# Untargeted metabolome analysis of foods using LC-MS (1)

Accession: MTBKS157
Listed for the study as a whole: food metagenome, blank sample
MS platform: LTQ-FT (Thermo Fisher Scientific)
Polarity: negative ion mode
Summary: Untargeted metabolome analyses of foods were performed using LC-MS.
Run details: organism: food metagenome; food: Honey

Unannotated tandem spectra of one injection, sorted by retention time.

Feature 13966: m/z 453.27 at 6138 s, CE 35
[407.37]=918 [408.42]=999 [435.25]=53 [436.22]=49.

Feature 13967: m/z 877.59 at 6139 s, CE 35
[469.48]=999 [858.98]=99.

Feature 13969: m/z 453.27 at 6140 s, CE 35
[407.34]=999 [435.19]=47.

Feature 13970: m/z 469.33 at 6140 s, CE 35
[339.37]=640 [340.32]=49 [353.33]=55 [395.37]=151 [409.26]=51 [425.09]=77 [425.71]=48 [439.49]=273 [451.27]=999 [452.43]=209.

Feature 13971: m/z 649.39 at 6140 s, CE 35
[469.46]=313 [470.49]=999 [605.67]=43 [631.68]=91 [632.60]=41.

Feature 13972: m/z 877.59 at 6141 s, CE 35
[469.50]=999.

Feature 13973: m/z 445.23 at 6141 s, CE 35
[295.28]=176 [337.23]=139 [339.33]=123 [341.13]=138 [355.20]=140 [381.13]=583 [386.62]=149 [388.78]=346 [389.47]=625 [401.34]=999 [409.39]=201 [426.33]=157 [427.47]=656 [428.83]=167.

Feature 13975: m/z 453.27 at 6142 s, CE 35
[407.34]=999 [435.13]=42.

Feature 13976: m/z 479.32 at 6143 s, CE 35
[299.38]=999 [433.47]=81 [461.40]=96.

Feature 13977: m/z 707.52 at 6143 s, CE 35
[299.28]=999 [604.06]=41 [644.98]=165 [648.17]=52 [653.53]=150 [662.94]=49 [663.68]=90 [688.97]=215 [689.91]=124.

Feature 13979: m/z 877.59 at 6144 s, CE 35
[469.49]=999 [790.11]=45 [859.50]=45.

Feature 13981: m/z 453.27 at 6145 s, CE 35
[407.34]=999 [435.03]=51.

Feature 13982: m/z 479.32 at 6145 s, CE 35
[299.37]=999 [433.36]=105 [435.28]=54 [461.19]=56 [463.36]=50.

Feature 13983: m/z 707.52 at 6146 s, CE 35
[299.33]=999 [592.79]=50 [645.26]=61 [647.82]=58 [663.13]=105 [671.44]=102 [688.69]=81 [689.37]=128.

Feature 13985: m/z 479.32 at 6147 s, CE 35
[178.99]=114 [196.84]=77 [281.04]=122 [299.36]=363 [300.42]=999 [434.13]=129 [435.47]=148 [436.94]=104 [437.83]=86 [449.42]=595 [461.84]=165 [462.59]=229 [463.51]=423 [464.87]=103.

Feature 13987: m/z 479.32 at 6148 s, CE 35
[179.04]=72 [299.33]=999 [433.42]=57 [435.14]=45 [461.39]=94 [462.51]=43.

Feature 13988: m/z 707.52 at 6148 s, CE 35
[299.36]=999 [644.85]=42 [645.64]=100 [647.67]=78 [653.41]=56 [663.60]=45 [688.76]=181 [689.72]=247.

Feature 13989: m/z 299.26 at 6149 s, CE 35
[184.93]=43 [229.03]=45 [239.11]=132 [253.30]=999 [254.29]=294 [256.14]=43 [257.01]=145 [263.26]=47 [281.26]=135 [282.27]=136 [284.02]=63.

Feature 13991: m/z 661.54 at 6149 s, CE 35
[299.25]=388 [305.32]=298 [352.36]=240 [407.11]=237 [573.18]=320 [599.66]=544 [617.53]=999 [618.24]=497 [619.34]=280 [625.53]=573 [626.56]=279 [643.35]=904 [645.49]=345 [646.37]=362.

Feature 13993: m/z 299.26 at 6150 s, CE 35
[185.08]=124 [239.38]=148 [240.37]=43 [253.28]=999 [254.39]=385 [255.46]=116 [256.36]=72 [257.16]=107 [263.28]=42 [281.39]=160 [282.32]=61 [284.12]=56.

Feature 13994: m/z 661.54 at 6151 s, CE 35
[346.38]=248 [533.83]=131 [587.46]=102 [589.49]=128 [599.76]=334 [601.45]=122 [607.73]=125 [617.54]=410 [618.99]=89 [619.76]=298 [625.39]=168 [626.36]=178 [643.51]=999 [644.45]=170.

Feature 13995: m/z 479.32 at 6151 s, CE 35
[209.37]=79 [230.16]=69 [281.11]=69 [295.77]=68 [299.33]=474 [300.25]=999 [354.46]=97 [419.38]=97 [433.53]=76 [434.25]=151 [437.52]=148 [449.37]=354 [462.79]=291 [463.50]=298.

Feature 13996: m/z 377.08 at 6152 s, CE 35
[118.90]=49 [160.96]=769 [178.96]=999 [221.19]=192 [250.57]=84 [262.78]=155 [281.05]=69 [293.18]=52 [305.02]=50 [332.29]=66 [333.17]=122 [341.11]=589 [358.29]=140 [359.28]=162.

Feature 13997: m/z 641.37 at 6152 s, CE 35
[263.14]=159 [264.30]=86 [297.28]=74 [299.29]=134 [341.19]=309 [387.42]=999 [551.15]=109 [595.28]=113 [597.04]=87 [597.96]=118 [623.44]=110 [625.76]=847 [626.48]=73 [641.34]=167.

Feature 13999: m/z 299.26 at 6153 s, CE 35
[185.08]=61 [228.96]=91 [240.35]=54 [253.22]=999 [254.42]=346 [255.35]=93 [256.26]=112 [257.20]=114 [263.32]=73 [281.26]=222 [282.24]=85 [283.41]=75.

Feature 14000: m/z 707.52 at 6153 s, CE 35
[299.35]=999 [300.42]=289 [621.31]=130 [645.29]=188 [646.35]=118 [654.47]=215 [662.51]=148 [664.27]=117 [672.25]=257 [672.95]=99 [673.86]=113 [689.74]=347 [691.04]=229 [693.59]=97.

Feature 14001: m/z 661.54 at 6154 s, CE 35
[339.41]=681 [351.31]=179 [573.65]=208 [599.63]=377 [601.64]=216 [607.42]=223 [614.75]=187 [617.51]=787 [625.46]=407 [626.43]=488 [643.68]=930 [644.32]=506 [645.35]=999 [646.28]=579.

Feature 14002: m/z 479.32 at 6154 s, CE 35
[169.01]=71 [214.18]=43 [299.18]=158 [300.25]=999 [331.13]=47 [433.27]=75 [434.40]=70 [436.36]=123 [437.45]=46 [448.30]=51 [449.35]=196 [462.28]=110 [463.40]=366 [473.31]=52.

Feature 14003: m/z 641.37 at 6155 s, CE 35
[263.35]=65 [299.28]=282 [341.10]=180 [387.43]=999 [464.54]=54 [521.24]=67 [551.29]=51 [565.77]=55 [594.40]=44 [597.56]=60 [605.30]=92 [623.53]=79 [625.73]=830 [641.40]=80.

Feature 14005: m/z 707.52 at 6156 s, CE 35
[299.23]=999 [300.40]=331 [371.15]=61 [434.06]=76 [645.92]=80 [647.39]=84 [648.01]=63 [654.52]=237 [664.82]=169 [665.47]=68 [672.11]=93 [689.71]=455 [690.66]=118 [691.58]=60.

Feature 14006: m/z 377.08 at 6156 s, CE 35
[118.82]=47 [161.00]=589 [178.94]=999 [220.99]=88 [250.87]=88 [262.90]=188 [281.02]=115 [322.91]=62 [333.35]=75 [341.13]=884 [344.16]=55 [349.13]=72 [358.22]=100 [359.22]=215.

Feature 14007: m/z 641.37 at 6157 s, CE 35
[263.33]=99 [264.22]=70 [299.27]=152 [340.96]=321 [373.34]=95 [387.53]=999 [483.67]=64 [551.30]=96 [596.59]=86 [597.51]=118 [622.35]=61 [623.56]=94 [625.78]=885 [641.42]=141.

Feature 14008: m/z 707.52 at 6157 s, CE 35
[299.35]=393 [300.26]=175 [387.29]=999 [447.17]=103 [521.47]=66 [619.92]=58 [648.77]=66 [655.32]=236 [665.19]=128 [666.11]=83 [671.36]=100 [673.61]=113 [690.98]=186 [691.89]=403.

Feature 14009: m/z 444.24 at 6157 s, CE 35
[134.73]=73 [235.36]=78 [285.46]=160 [354.39]=103 [385.29]=73 [387.35]=999 [388.51]=433 [389.47]=319 [400.53]=207 [407.25]=178 [408.34]=163 [424.69]=92 [425.36]=234 [426.31]=199.

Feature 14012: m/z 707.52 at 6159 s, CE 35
[299.30]=999 [300.32]=501 [453.60]=61 [456.50]=99 [633.55]=66 [648.66]=68 [654.54]=140 [662.51]=72 [663.64]=270 [666.51]=90 [671.79]=99 [689.60]=351 [690.56]=510 [691.67]=135.

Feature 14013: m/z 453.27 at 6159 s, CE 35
[407.34]=707 [408.32]=999 [435.16]=56.

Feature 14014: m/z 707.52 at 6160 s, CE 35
[299.28]=258 [300.41]=161 [301.29]=89 [387.50]=999 [564.68]=70 [607.66]=70 [637.39]=78 [647.56]=128 [649.69]=125 [653.33]=103 [655.42]=127 [665.37]=69 [691.11]=326 [694.49]=69.

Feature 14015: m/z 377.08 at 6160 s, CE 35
[113.05]=95 [160.96]=758 [178.93]=999 [221.10]=96 [250.54]=97 [262.46]=105 [263.13]=199 [323.10]=123 [333.52]=129 [339.23]=164 [341.18]=572 [344.40]=108 [358.13]=86 [359.15]=242.

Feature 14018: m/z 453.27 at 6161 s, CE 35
[407.36]=999 [408.35]=862 [435.10]=56 [436.03]=74.

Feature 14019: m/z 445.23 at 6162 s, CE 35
[171.10]=263 [356.44]=191 [381.09]=999 [388.54]=836 [389.63]=507 [390.37]=249 [391.37]=299 [397.78]=197 [400.57]=249 [401.38]=251 [407.40]=199 [409.52]=459 [426.60]=406 [427.29]=374.

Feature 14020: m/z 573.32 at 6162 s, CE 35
[519.45]=999 [555.48]=54.

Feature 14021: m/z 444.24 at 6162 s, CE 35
[151.16]=226 [340.02]=320 [354.37]=224 [356.30]=223 [382.45]=315 [387.42]=999 [388.26]=276 [389.37]=426 [398.00]=243 [400.11]=692 [400.91]=168 [425.19]=530 [426.16]=446 [426.85]=186.

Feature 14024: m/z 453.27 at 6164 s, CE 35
[407.35]=755 [408.34]=999 [434.96]=45 [435.81]=49.

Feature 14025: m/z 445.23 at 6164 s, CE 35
[144.94]=264 [321.45]=285 [339.22]=329 [381.24]=389 [388.26]=369 [389.21]=458 [390.29]=297 [401.32]=388 [403.37]=375 [407.32]=277 [409.42]=679 [413.21]=366 [426.63]=999 [428.17]=342.

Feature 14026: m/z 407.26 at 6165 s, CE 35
[389.35]=846 [390.36]=999.

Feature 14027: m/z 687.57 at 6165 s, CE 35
[641.69]=999 [643.51]=77 [668.78]=164 [669.60]=55.

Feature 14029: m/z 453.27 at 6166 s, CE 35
[407.31]=999 [435.23]=44.

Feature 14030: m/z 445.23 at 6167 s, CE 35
[355.38]=398 [381.11]=869 [387.40]=214 [388.47]=745 [389.40]=294 [399.17]=219 [401.30]=999 [403.34]=208 [407.15]=511 [409.51]=600 [417.34]=352 [426.48]=648 [427.33]=838 [439.18]=217.

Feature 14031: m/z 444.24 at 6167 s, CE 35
[145.01]=265 [277.90]=255 [327.11]=192 [382.43]=257 [387.40]=999 [388.35]=766 [389.26]=647 [400.38]=330 [407.58]=249 [408.36]=290 [415.38]=313 [422.71]=237 [425.29]=979 [426.50]=660.

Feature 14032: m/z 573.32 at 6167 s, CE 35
[519.51]=999.

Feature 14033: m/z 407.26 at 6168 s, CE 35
[389.37]=828 [390.35]=999.

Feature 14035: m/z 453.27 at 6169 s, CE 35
[407.33]=999 [435.16]=47.

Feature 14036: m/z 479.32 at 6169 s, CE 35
[178.94]=40 [299.30]=999 [393.30]=49 [419.41]=84 [433.46]=172 [434.87]=43 [461.38]=143 [462.39]=54 [463.41]=50.

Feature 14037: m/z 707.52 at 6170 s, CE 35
[263.59]=102 [299.36]=999 [630.99]=135 [644.92]=285 [645.67]=139 [647.96]=130 [648.84]=164 [649.57]=84 [653.42]=207 [661.08]=242 [663.11]=77 [671.26]=166 [688.87]=498 [689.94]=666.

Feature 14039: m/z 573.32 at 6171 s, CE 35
[519.54]=999 [529.40]=54 [555.33]=100.

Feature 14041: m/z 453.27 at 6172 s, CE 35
[407.32]=999 [435.11]=45.

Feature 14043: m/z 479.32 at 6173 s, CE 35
[299.29]=999 [391.40]=41 [417.64]=51 [433.45]=411 [435.55]=107 [447.54]=42 [460.83]=106 [461.47]=115 [463.50]=100 [477.31]=85.

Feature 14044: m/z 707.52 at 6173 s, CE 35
[299.30]=999 [313.24]=56 [468.06]=41 [644.79]=68 [648.98]=43 [649.83]=68 [653.53]=155 [660.69]=69 [663.28]=70 [671.09]=196 [673.93]=53 [688.26]=48 [689.05]=55 [689.79]=399.

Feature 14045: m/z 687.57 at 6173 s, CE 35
[633.42]=41 [641.72]=999 [645.57]=47 [649.43]=49 [669.43]=68 [687.85]=57.

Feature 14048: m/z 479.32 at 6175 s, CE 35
[299.34]=999 [391.28]=112 [417.62]=66 [433.55]=287 [435.61]=134 [447.48]=90 [461.46]=298 [462.58]=128 [463.66]=88.

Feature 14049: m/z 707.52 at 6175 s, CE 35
[299.34]=999 [377.26]=99 [421.40]=125 [593.54]=111 [609.71]=94 [644.04]=74 [644.94]=153 [645.74]=94 [647.50]=108 [653.36]=404 [661.35]=134 [663.49]=94 [688.94]=734 [689.83]=534.

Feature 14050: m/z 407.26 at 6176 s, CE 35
[389.38]=734 [390.36]=999.

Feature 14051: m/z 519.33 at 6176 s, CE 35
[265.12]=147 [465.43]=68 [475.41]=367 [476.40]=106 [501.44]=999 [502.44]=450 [503.47]=422 [504.37]=187.

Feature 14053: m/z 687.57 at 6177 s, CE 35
[465.08]=40 [629.50]=44 [641.66]=999 [643.65]=44 [669.55]=44.

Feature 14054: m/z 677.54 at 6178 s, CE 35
[339.23]=133 [505.55]=133 [525.18]=135 [549.60]=172 [575.97]=151 [613.11]=378 [615.62]=999 [619.36]=165 [623.47]=120 [631.78]=589 [633.87]=513 [641.03]=271 [659.64]=514 [660.55]=164.

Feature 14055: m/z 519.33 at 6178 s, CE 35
[265.11]=198 [465.36]=80 [475.41]=378 [476.51]=200 [501.42]=999 [502.43]=466 [503.46]=501 [504.53]=150.

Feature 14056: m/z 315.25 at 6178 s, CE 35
[253.31]=999 [271.24]=100 [279.17]=82 [281.24]=44 [297.35]=888 [299.76]=110.

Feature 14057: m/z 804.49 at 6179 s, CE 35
[758.43]=999 [760.41]=50 [786.18]=129.

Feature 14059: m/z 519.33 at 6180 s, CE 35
[265.11]=146 [463.48]=45 [475.41]=341 [476.44]=127 [501.40]=999 [502.42]=339 [503.44]=366 [504.53]=141.

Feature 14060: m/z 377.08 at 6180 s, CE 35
[160.95]=557 [178.94]=999 [221.18]=100 [250.90]=198 [262.98]=226 [280.69]=52 [317.18]=53 [322.95]=68 [333.37]=122 [340.57]=111 [341.20]=501 [344.61]=79 [358.37]=109 [359.45]=176.

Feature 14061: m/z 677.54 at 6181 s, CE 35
[281.62]=228 [381.43]=221 [549.65]=193 [561.61]=385 [598.54]=217 [601.65]=167 [613.15]=274 [614.91]=161 [615.79]=999 [619.63]=174 [633.70]=736 [641.33]=292 [659.31]=764 [659.93]=716.

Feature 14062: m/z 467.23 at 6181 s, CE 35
[448.27]=80 [449.31]=999 [450.35]=335.

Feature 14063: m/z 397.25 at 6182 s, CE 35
[134.99]=78 [243.30]=110 [264.04]=62 [298.43]=70 [313.37]=119 [323.36]=398 [325.35]=999 [335.30]=63 [339.36]=579 [343.38]=735 [351.26]=307 [353.30]=356 [361.13]=164 [379.39]=284.

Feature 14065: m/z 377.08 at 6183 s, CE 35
[112.83]=116 [143.00]=128 [160.99]=726 [179.03]=999 [215.05]=90 [221.01]=99 [251.01]=106 [263.02]=158 [281.03]=132 [332.80]=104 [333.47]=77 [341.10]=776 [350.13]=61 [359.24]=342.

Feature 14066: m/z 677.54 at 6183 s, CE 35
[269.24]=104 [327.41]=116 [519.68]=110 [535.48]=103 [592.94]=202 [601.01]=208 [603.90]=95 [615.67]=794 [631.20]=259 [631.85]=133 [633.55]=458 [634.87]=252 [641.11]=144 [659.63]=999.

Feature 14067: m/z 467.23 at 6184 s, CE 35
[448.62]=65 [449.34]=999 [450.29]=375.

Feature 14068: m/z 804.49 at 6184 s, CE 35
[745.98]=45 [757.90]=270 [758.54]=999 [786.39]=174.

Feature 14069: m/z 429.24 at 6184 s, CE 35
[263.27]=170 [311.10]=151 [339.37]=602 [341.35]=855 [343.24]=160 [357.24]=281 [366.86]=597 [368.42]=598 [371.31]=185 [385.29]=324 [410.60]=868 [411.36]=999 [413.37]=195 [414.32]=158.

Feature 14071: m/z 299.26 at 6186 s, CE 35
[184.89]=42 [237.31]=42 [253.25]=999 [254.87]=141 [255.60]=100 [271.04]=46 [281.22]=311 [283.17]=54.

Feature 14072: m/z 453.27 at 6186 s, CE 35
[407.38]=849 [408.36]=999 [435.15]=82 [436.08]=45.

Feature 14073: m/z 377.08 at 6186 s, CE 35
[130.76]=50 [143.01]=133 [160.97]=652 [178.98]=999 [221.02]=52 [262.89]=174 [280.52]=122 [314.19]=43 [323.25]=136 [333.36]=95 [341.01]=650 [342.98]=41 [358.29]=142 [359.42]=193.

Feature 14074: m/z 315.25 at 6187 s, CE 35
[253.21]=967 [271.09]=71 [297.29]=999 [299.31]=40 [300.02]=63.

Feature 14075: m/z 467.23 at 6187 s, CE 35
[449.28]=999 [450.34]=336.

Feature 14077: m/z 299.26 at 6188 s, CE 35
[185.06]=59 [185.97]=43 [239.16]=56 [253.33]=999 [254.33]=49 [255.30]=216 [263.30]=42 [281.30]=311 [283.22]=84 [284.20]=56.

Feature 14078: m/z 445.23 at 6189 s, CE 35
[335.30]=169 [355.44]=189 [380.95]=863 [382.29]=178 [384.88]=268 [388.87]=260 [389.91]=238 [399.30]=191 [401.47]=999 [407.33]=210 [408.28]=175 [409.35]=311 [426.50]=560 [427.33]=833.

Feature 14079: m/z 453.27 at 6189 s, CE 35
[407.37]=999 [408.38]=985 [435.11]=82 [436.15]=47.

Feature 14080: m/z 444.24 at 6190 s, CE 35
[215.26]=282 [237.27]=266 [264.10]=185 [290.91]=225 [297.06]=183 [387.39]=779 [389.56]=583 [397.56]=667 [400.52]=790 [407.49]=303 [408.44]=231 [411.53]=168 [425.22]=999 [426.44]=677.

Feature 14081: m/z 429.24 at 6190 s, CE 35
[281.52]=202 [339.33]=836 [341.39]=598 [357.29]=180 [366.56]=320 [368.48]=307 [369.25]=185 [371.06]=225 [384.53]=272 [385.37]=550 [387.36]=439 [393.52]=194 [410.28]=561 [411.24]=999.

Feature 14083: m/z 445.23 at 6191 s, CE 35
[339.23]=151 [353.19]=380 [354.25]=161 [373.41]=247 [381.17]=999 [387.67]=335 [389.45]=397 [398.44]=185 [401.36]=458 [407.46]=621 [408.48]=156 [426.40]=152 [427.29]=399 [429.39]=171.

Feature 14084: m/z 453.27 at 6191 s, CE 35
[407.34]=999 [408.37]=912 [435.20]=88 [436.20]=46.

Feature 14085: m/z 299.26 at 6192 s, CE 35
[237.19]=41 [239.06]=77 [253.34]=999 [254.49]=74 [255.28]=228 [263.26]=41 [280.63]=42 [281.35]=246 [284.09]=51.
